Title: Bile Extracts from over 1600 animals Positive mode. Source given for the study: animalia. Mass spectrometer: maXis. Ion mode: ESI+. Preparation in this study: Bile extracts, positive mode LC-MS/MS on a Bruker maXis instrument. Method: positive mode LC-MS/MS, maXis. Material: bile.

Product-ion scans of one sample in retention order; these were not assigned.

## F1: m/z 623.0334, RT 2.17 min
strong (>30%): 477.9888 540.0061 558.0162 623.0318
medium (5-30%): 289.9396 331.9516 351.9636 393.9685 413.9781 415.9749 455.9861 457.9791 475.9939 541.0069

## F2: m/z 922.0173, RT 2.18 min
strong (>30%): 922.0174
medium (5-30%): 677.9889 789.9744
weak (<5%): 205.0885

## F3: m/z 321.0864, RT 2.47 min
strong (>30%): 143.0699
medium (5-30%): 143.1022 144.0697 160.0705 161.0705 162.0221 184.0725 192.0456 193.0396
weak (<5%): 154.1285

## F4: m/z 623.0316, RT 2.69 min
strong (>30%): 477.9886 540.0059 558.0164 623.0321
medium (5-30%): 289.9428 331.9549 351.9613 393.9708 413.9761 415.9699 455.9886 457.9847 475.9968 541.0072

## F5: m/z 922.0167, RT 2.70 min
strong (>30%): 301.0699 922.0132
medium (5-30%): 104.1008 146.0663 301.0289 302.0688
weak (<5%): 148.0011 298.0961 301.1460 303.0707 329.0659 415.1425 673.6433 689.2429

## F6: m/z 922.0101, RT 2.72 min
strong (>30%): 301.0707 922.0196
medium (5-30%): 301.1386 302.0797
weak (<5%): 220.0303 223.0602 406.1054 431.0197 469.0422 540.0084 565.9708 602.4285 789.9659 791.0051

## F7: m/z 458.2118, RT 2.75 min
strong (>30%): 184.0725
medium (5-30%): 104.1049 173.1166 176.0508 184.0432 185.0753 187.1025 216.0985 217.0789 240.0893 275.1434 311.0828
weak (<5%): 168.0577 310.9629

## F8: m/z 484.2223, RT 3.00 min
strong (>30%): 184.0720
medium (5-30%): 104.1039 124.9981 153.0889 166.1234 180.0667 185.0658 370.1712 404.8143 406.1711 447.0889

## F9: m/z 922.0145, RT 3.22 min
strong (>30%): 922.0096
medium (5-30%): 104.1047 677.9735
weak (<5%): 113.0645 227.1323 557.9049 590.9895 605.2950 644.0217

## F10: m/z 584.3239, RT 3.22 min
strong (>30%): 184.0700
medium (5-30%): 104.1054 109.0987 124.9894 237.1149 268.1009 412.2068 428.1076 429.0775 452.2181 566.3087
weak (<5%): 536.1960 566.2227 584.3311

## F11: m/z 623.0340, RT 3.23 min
strong (>30%): 477.9905 540.0067 558.0182 623.0308
medium (5-30%): 289.9436 331.9532 351.9568 393.9695 413.9783 415.9721 455.9855 457.9811 475.9938 541.0093

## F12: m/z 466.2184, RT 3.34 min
strong (>30%): 184.0725
medium (5-30%): 98.9796 104.1074 124.9924 129.1029 133.0632 140.0653 184.0371 185.0712 234.0954 235.0836 258.1028 259.1276 292.1016

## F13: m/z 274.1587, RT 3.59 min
strong (>30%): 184.0714
medium (5-30%): 104.0977 124.9995 135.0812 136.0722 147.1095 157.0607 178.1246 179.1260 185.0806 185.1196 262.2005 262.2200 263.2187

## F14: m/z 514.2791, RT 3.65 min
strong (>30%): 184.0719
medium (5-30%): 104.1027 126.0192 187.1445 197.1320 208.0634 209.1223 213.1588 215.1393 223.1528 227.1439 319.2360 337.2416 450.2136

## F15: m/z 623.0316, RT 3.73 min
strong (>30%): 477.9888 540.0038 558.0157 623.0305
medium (5-30%): 289.9415 331.9535 351.9610 393.9683 413.9709 415.9735 455.9875 457.9837 475.9899 541.0016

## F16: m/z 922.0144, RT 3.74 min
strong (>30%): 922.0168
medium (5-30%): 104.1085 104.1408 183.0758 184.0737 301.1226 662.1758 801.5400
weak (<5%): 388.9509 409.2210 575.2043 649.1566

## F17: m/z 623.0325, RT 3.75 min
strong (>30%): 477.9878 540.0063 558.0178 623.0306
medium (5-30%): 289.9414 331.9527 351.9560 353.9556 393.9660 413.9758 415.9722 455.9856 475.9922 541.0061

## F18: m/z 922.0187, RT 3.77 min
strong (>30%): 922.0130
medium (5-30%): 104.1040 184.0717 230.0923 303.1230 533.1794 533.2256 533.2568 534.2795 552.2224 592.2612 592.3328 593.2875 755.8499

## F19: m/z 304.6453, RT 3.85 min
strong (>30%): 184.0723
medium (5-30%): 104.1047 124.9982 185.0704 215.0927 216.9755 231.0974 240.0988 246.9847 247.0856 258.0455 269.1042 271.1189 287.1113

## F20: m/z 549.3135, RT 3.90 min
strong (>30%): 126.0208 184.0728 208.0578 335.2363 460.2457 461.2603 478.2597
medium (5-30%): 148.0015 227.1491 317.2262 351.2297 353.2427 427.2401 476.2462

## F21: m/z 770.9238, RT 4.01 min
strong (>30%): 460.2514 478.2603 496.2738 497.2761 514.2823
medium (5-30%): 335.2341 336.2386 353.2441 461.2590 462.2620 479.2610 480.2596 498.2744 515.2931

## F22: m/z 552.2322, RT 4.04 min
strong (>30%): 184.0723 552.2328
medium (5-30%): 124.9979 147.9995 185.0715 482.2447 500.2420 518.2050 518.2452 519.2307 534.2058 536.1890 536.2432 537.2328

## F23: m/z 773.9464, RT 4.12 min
strong (>30%): 462.2655 480.2758
medium (5-30%): 337.2498 463.2687 464.2671 481.2796 498.2866 499.2895 516.2979
weak (<5%): 338.2548 482.2764

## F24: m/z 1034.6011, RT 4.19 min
strong (>30%): 462.2653 463.2687 480.2754 498.2859
medium (5-30%): 337.2496 464.2666 481.2787 499.2889 516.2970 1031.5936
weak (<5%): 338.2542 482.2766 517.3001 1032.5973

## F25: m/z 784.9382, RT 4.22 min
strong (>30%): 462.2646 480.2755 538.2805
medium (5-30%): 337.2514 413.2627 463.2670 481.2752 498.2874 499.2923 502.2590 516.3016 520.2702 539.2816 540.2819

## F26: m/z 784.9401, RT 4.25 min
strong (>30%): 462.2653 480.2763 538.2786
medium (5-30%): 337.2498 463.2679 464.2661 481.2791 498.2907 499.2935 502.2569 520.2686 521.2756 539.2833 540.2796

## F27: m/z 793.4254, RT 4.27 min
strong (>30%): 462.2668 480.2751 538.2822
medium (5-30%): 319.2410 337.2519 463.2719 464.2700 481.2771 498.2871 500.2051 516.3058 520.2697 539.2845 560.2704

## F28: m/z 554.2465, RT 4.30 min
strong (>30%): 554.2458
medium (5-30%): 184.0694 536.2316
weak (<5%): 104.1001 148.0006 185.0770 484.2516 500.2101 502.2533 518.2320 520.2576 536.1018 537.2390 538.2391

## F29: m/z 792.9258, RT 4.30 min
strong (>30%): 462.2658 463.2668 480.2741 538.2810
medium (5-30%): 337.2529 464.2672 481.2810 498.2851 500.2071 516.2919 520.2729 539.2822 554.2542 560.2630

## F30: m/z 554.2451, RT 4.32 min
strong (>30%): 184.0701 554.2457
medium (5-30%): 536.2285
weak (<5%): 104.1024 148.0057 185.0746 186.0766 484.2483 500.2128 518.2316 520.2194 537.2444 538.2286 538.2661

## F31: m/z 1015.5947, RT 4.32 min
strong (>30%): 462.2657 463.2711 464.2769 480.2759
medium (5-30%): 337.2505 465.2814 481.2759 482.2860 498.2883 499.2967 516.2935
weak (<5%): 319.2314 338.2601

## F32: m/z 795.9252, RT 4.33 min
strong (>30%): 462.2652 463.2654 480.2719 538.2777
medium (5-30%): 184.0681 337.2560 464.2726 482.2814 498.2909 516.3012 520.2653 539.2874 540.2834 560.2596

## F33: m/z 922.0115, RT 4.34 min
strong (>30%): 922.0157
medium (5-30%): 184.0744 337.2462 462.1829 462.2598 463.2568 464.2613 480.2602 481.2658 498.2943 538.2780 539.2653 560.2742 677.9919

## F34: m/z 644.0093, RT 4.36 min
strong (>30%): 554.2491 644.0149
medium (5-30%): 162.0820 184.0747 247.8535 415.3089 462.2657 469.2639 531.3006 554.1444 555.2412 556.2366 572.2430 574.2493

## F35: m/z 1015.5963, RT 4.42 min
strong (>30%): 462.2661 463.2692 480.2779
medium (5-30%): 319.2454 337.2527 353.2260 464.2813 465.2773 481.2859 482.2791 498.2863 499.2918 519.2242
weak (<5%): 516.3067

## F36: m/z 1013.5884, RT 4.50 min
strong (>30%): 462.2624 480.2729 498.2837 499.2892
medium (5-30%): 337.2455 373.2693 463.2701 481.2852 482.2745 498.2213 500.2703 515.2328 520.2645 542.2568

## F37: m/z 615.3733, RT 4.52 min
strong (>30%): 184.0709 385.3076
medium (5-30%): 113.0950 129.0898 159.1189 189.1639 215.1755 241.1908 253.1949 255.2080 349.2878 367.2963 386.3123 403.3139

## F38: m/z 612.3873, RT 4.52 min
strong (>30%): 184.0710 385.3094
medium (5-30%): 104.1028 185.0764 213.1625 227.1773 241.1921 253.1940 323.2654 367.2992 386.3116 403.3137 534.3135 554.2490

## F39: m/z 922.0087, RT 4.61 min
strong (>30%): 922.0048
medium (5-30%): 184.0687 335.2312 423.1834 460.2408 464.2594 464.2882 482.2271 486.2494 518.2467 522.2629 523.2838 544.2691 572.2748

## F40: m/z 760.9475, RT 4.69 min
strong (>30%): 464.2810 465.2825 522.2846
medium (5-30%): 397.2707 466.2854 482.2932 486.2637 500.3010 504.2739 505.2807 523.2868 524.2818
weak (<5%): 339.2659 483.2974

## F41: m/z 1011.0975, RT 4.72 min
strong (>30%): 464.2821 482.2926 500.3026 522.2847 523.2889
medium (5-30%): 465.2838 466.2787 483.2956 501.3031 502.3026 504.2723 524.2886 999.6080 1000.6029

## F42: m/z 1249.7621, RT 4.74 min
strong (>30%): 464.2807 482.2946 500.3032 501.3075 999.6064
medium (5-30%): 465.2851 483.2951 502.3069 1000.6061 1001.6087
weak (<5%): 466.2881 484.2922 1002.5970

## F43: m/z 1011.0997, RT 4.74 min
strong (>30%): 464.2808 482.2930 500.3032 522.2843 523.2888
medium (5-30%): 465.2854 466.2787 483.2986 501.3055 502.2961 504.2777 524.2850 999.6056 1000.6172

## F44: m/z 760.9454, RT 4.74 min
strong (>30%): 464.2810 522.2840
medium (5-30%): 397.2686 465.2845 466.2799 482.2948 483.2950 486.2619 500.3034 504.2766 505.2737 523.2879 524.2867
weak (<5%): 184.0718

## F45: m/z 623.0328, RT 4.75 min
strong (>30%): 477.9872 540.0062 558.0185 623.0315
medium (5-30%): 289.9405 331.9518 351.9598 393.9690 413.9772 415.9721 455.9843 457.9839 475.9939 541.0101

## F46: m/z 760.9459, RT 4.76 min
strong (>30%): 464.2805 465.2878 522.2855
medium (5-30%): 397.2651 466.2814 482.2925 486.2679 500.3010 501.3113 504.2756 505.2766 523.2892 524.2825
weak (<5%): 339.2601

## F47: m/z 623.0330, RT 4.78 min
strong (>30%): 477.9903 540.0073 558.0168 623.0316
medium (5-30%): 289.9426 331.9540 351.9603 393.9681 413.9768 415.9699 455.9868 457.9858 475.9944 541.0123

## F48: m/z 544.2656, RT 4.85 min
strong (>30%): 544.2668
medium (5-30%): 184.0689 339.2699
weak (<5%): 124.9990 165.0956 185.1321 337.2445 371.2164 443.2579 523.2009 524.2261 526.2328 526.2640 538.2490

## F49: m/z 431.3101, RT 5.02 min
strong (>30%): 184.0694 413.3048 414.3064
medium (5-30%): 145.0990 159.1115 171.1168 173.1321 185.1279 187.1451 199.1391 227.1808 241.1897 255.2114 261.0992

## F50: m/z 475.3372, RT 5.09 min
strong (>30%): 475.3383
medium (5-30%): 184.0703
weak (<5%): 157.0902 173.1337 174.1337 180.0618 185.0704 225.0376 235.0670 414.3064 415.3048 472.3033 473.2802 473.3166

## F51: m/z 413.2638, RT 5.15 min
strong (>30%): 184.0729 411.2503 413.2678
medium (5-30%): 109.0970 124.1204 131.0851 155.0941 180.0793 184.0403 185.1235 187.1493 191.1775 263.1820 319.0916

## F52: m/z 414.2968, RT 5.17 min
strong (>30%): 414.2936
medium (5-30%): 107.0784 133.0993 184.0694 412.2758
weak (<5%): 119.0492 119.0839 145.1045 177.1683 182.0807 183.1178 208.0963 397.3301 412.2423

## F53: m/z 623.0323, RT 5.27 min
strong (>30%): 477.9893 540.0060 558.0182 623.0325
medium (5-30%): 184.0716 289.9378 331.9483 351.9609 393.9697 413.9720 415.9692 455.9852 475.9943 541.0034

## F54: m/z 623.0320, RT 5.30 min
strong (>30%): 477.9894 540.0057 558.0170 623.0314
medium (5-30%): 184.0714 289.9426 331.9496 351.9621 393.9680 413.9780 415.9723 455.9832 475.9905 541.0120

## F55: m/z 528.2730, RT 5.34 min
strong (>30%): 184.0705 528.2715
medium (5-30%): 140.0644 185.0674
weak (<5%): 104.1013 109.0927 135.0040 135.0826 162.0880 223.0967 240.9688 313.2556 388.1956 434.1381

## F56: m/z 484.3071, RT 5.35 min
strong (>30%): 126.0198 177.1259 184.0729 341.2790 466.2960
medium (5-30%): 135.0798 140.0680 163.1509 175.1476 187.1510 191.1424 208.0617 215.1782 323.2704

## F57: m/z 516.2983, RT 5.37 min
strong (>30%): 184.0712 337.2509 462.2748
medium (5-30%): 107.0862 126.0208 173.1314 208.0595 209.1292 213.1647 225.1649 227.1384 227.1786 319.2358 338.2533

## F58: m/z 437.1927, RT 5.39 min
strong (>30%): 437.1906
medium (5-30%): 184.0715
weak (<5%): 98.0961 125.0025 159.0782 159.1201 185.0722 233.1929 281.0680 303.1000 326.1363 337.1780 358.1946 393.3373

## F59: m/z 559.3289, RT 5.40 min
strong (>30%): 505.2949 506.2992
medium (5-30%): 145.0991 159.1145 184.0718 199.1483 213.1607 227.1767 241.1951 255.2097 379.3031 380.3011 501.2502 507.3075

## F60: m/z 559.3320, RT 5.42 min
strong (>30%): 184.0717 505.2956 506.3064
medium (5-30%): 145.1001 159.1106 161.1339 199.1467 213.1618 227.1782 241.1904 255.2101 379.2960 501.2571 507.3065

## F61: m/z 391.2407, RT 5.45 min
strong (>30%): 149.0174 184.0728
medium (5-30%): 95.0839 104.1024 122.1016 124.9995 125.1141 154.0828 184.0310 185.0723 232.2051 247.0827 277.0349 391.2351

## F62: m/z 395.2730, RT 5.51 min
strong (>30%): 184.0714
medium (5-30%): 104.1096 163.0100 185.0704 198.0808 219.0797 261.0725 268.2655 286.0829 319.1994 337.1385 357.2077 368.2605 395.2699

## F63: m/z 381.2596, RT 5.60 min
strong (>30%): 184.0712 381.2584
medium (5-30%): 124.9969 185.0755
weak (<5%): 137.0945 147.0652 192.9598 213.1197 215.1204 226.1575 258.1573 280.1441 363.2065 379.1842

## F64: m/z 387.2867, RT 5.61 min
strong (>30%): 145.0950 159.1133 184.0717 199.1478 209.1267 213.1625 227.1406 227.1821 369.2738
medium (5-30%): 107.0819 147.1137 183.1149 185.1306 370.2811

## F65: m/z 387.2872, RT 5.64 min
strong (>30%): 184.0723 213.1592 227.1429 369.2736
medium (5-30%): 124.9993 133.0997 145.0974 159.1167 199.1476 201.1639 227.1755 239.1781 241.1947 254.2020

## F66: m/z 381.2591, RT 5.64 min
strong (>30%): 184.0719
medium (5-30%): 124.9933 185.0586 381.2579
weak (<5%): 104.1065 119.0826 137.0468 291.1390 337.1797

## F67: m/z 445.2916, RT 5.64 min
strong (>30%): 184.0709 445.2868
medium (5-30%): 119.0867 153.0429 184.0298 185.0655
weak (<5%): 98.9570 107.0881 137.0434 179.0443 186.0811 240.1036 253.1841 443.2708

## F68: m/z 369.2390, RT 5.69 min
strong (>30%): 184.0704
medium (5-30%): 133.0968 159.1142 184.0254 185.0758 185.1340 197.1047 213.1628 215.1804 271.2007 290.2737 324.2777 354.2917 367.2980

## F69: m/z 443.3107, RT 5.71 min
strong (>30%): 184.0733 443.3104
medium (5-30%): 124.9945 185.0782 247.0935
weak (<5%): 96.0437 149.0912 163.0085 205.1230 269.0397 337.2092 355.2246

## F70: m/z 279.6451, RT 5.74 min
strong (>30%): 184.0719 216.9764
medium (5-30%): 104.1047 112.9892 130.9998 149.0079 150.0317 167.0193 185.0771 190.9624 228.9754 240.1004 244.0221 254.9964

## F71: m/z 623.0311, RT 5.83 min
strong (>30%): 184.0728 477.9868 540.0064 558.0169 623.0285
medium (5-30%): 125.9908 331.9501 351.9543 393.9660 413.9771 415.9741 455.9856 475.9898 540.9929

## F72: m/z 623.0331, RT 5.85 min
strong (>30%): 184.0709 477.9883 540.0076 558.0200 623.0325
medium (5-30%): 289.9443 331.9528 351.9614 393.9717 413.9730 415.9790 455.9914 475.9946 541.0021

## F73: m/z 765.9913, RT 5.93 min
strong (>30%): 104.1041 184.0714 459.2465 518.3192
medium (5-30%): 460.2514 496.3333 519.3256 520.3228
weak (<5%): 105.1065 459.1652 497.3480 510.3498 522.3538

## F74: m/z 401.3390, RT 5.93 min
strong (>30%): 184.0703
medium (5-30%): 104.1040 124.9985 145.1001 159.1163 175.1466 184.0277 185.0732 199.1484 227.1790 241.1961 254.2011 255.2105 383.3223

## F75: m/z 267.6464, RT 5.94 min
strong (>30%): 184.0718 190.9624 216.9755
medium (5-30%): 104.1036 130.9885 136.9228 149.0077 150.0373 167.0234 198.9644 210.9745 217.9851 228.9773 244.0236

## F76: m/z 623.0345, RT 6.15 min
strong (>30%): 184.0713 540.0065 623.0309
medium (5-30%): 289.9431 331.9564 393.9663 413.9743 415.9716 455.9839 475.9495 475.9945 477.9893 541.0123 558.0131

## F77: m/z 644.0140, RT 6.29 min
strong (>30%): 184.0729 349.2344
medium (5-30%): 146.9769 185.0784 317.2144 350.2287 351.2468 461.3150 462.3221 463.2972 585.3073 587.2915
weak (<5%): 464.2842 586.3403

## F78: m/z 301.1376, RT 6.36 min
strong (>30%): 184.0718
medium (5-30%): 104.1079 109.0993 167.0349 172.9566 190.9592 192.9560 198.9622 208.9648 216.9725 218.9766 228.9836 246.9806 271.0793

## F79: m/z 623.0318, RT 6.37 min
strong (>30%): 184.0719 540.0056 623.0364
medium (5-30%): 185.0766 331.9516 393.9707 413.9738 415.9702 455.9814 475.9925 477.9939 541.0102 558.0175
weak (<5%): 351.9658

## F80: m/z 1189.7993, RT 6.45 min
strong (>30%): 184.0720 524.3702 666.4318
medium (5-30%): 104.1053 185.0788 524.2958 525.3751 546.3541 547.3548 667.4263 668.4200 668.4551 1189.8116
weak (<5%): 487.2729

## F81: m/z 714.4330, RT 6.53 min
strong (>30%): 184.0715 531.3653 533.3420 657.3398
medium (5-30%): 146.9810 185.0729 529.3558 532.3682 534.3444 535.3535 655.3556 656.3626 658.3381 714.4278

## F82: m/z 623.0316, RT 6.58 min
strong (>30%): 184.0721 540.0035 623.0304
medium (5-30%): 185.0754 331.9558 351.9623 393.9700 413.9762 415.9734 455.9865 475.9922 477.9909 541.0009 558.0159

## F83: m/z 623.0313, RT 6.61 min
strong (>30%): 184.0715 477.9883 540.0046 558.0134 623.0326
medium (5-30%): 331.9492 351.9570 393.9726 413.9762 415.9680 455.9842 457.9798 475.9941 541.0032

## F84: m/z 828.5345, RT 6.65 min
strong (>30%): 184.0713
medium (5-30%): 185.0749 645.4672 646.4758 769.4633 770.4630 828.5415
weak (<5%): 643.4553 646.4167 647.4846

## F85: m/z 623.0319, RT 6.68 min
strong (>30%): 184.0722 540.0029 623.0318
medium (5-30%): 185.0717 289.9475 331.9521 393.9692 413.9746 415.9749 455.9888 475.9938 477.9886 541.0092 558.0169

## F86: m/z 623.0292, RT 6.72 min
strong (>30%): 184.0711
medium (5-30%): 185.0748 477.9893 540.0040 558.0081 623.0313
weak (<5%): 393.9672 455.9852 475.9951

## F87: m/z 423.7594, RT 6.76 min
strong (>30%): 184.0716 247.0853 351.1831 369.1888 387.2034
medium (5-30%): 124.9953 163.0146 229.0715 287.1165 352.1858 370.1848 374.1877 388.2013 419.2497

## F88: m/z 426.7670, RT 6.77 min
strong (>30%): 184.0731
medium (5-30%): 124.9938 146.9784 163.0141 165.0873 229.0714 247.0856 333.1717 351.1797 369.1915 387.2038 388.2133 419.2541 420.2679

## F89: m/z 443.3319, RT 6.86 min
strong (>30%): 443.3313
medium (5-30%): 184.0723
weak (<5%): 124.9915 162.9948 184.0221 185.0818 240.0893 261.1408

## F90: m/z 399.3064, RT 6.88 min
strong (>30%): 399.3050
medium (5-30%): 184.0722
weak (<5%): 95.0867 105.0684 120.0944 184.0334 185.0753 255.9988 336.2993

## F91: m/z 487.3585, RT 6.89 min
strong (>30%): 184.0729 487.3587
weak (<5%): 124.9956 137.0475 168.1398 185.0780 211.0824 234.0699 305.1574 445.2085
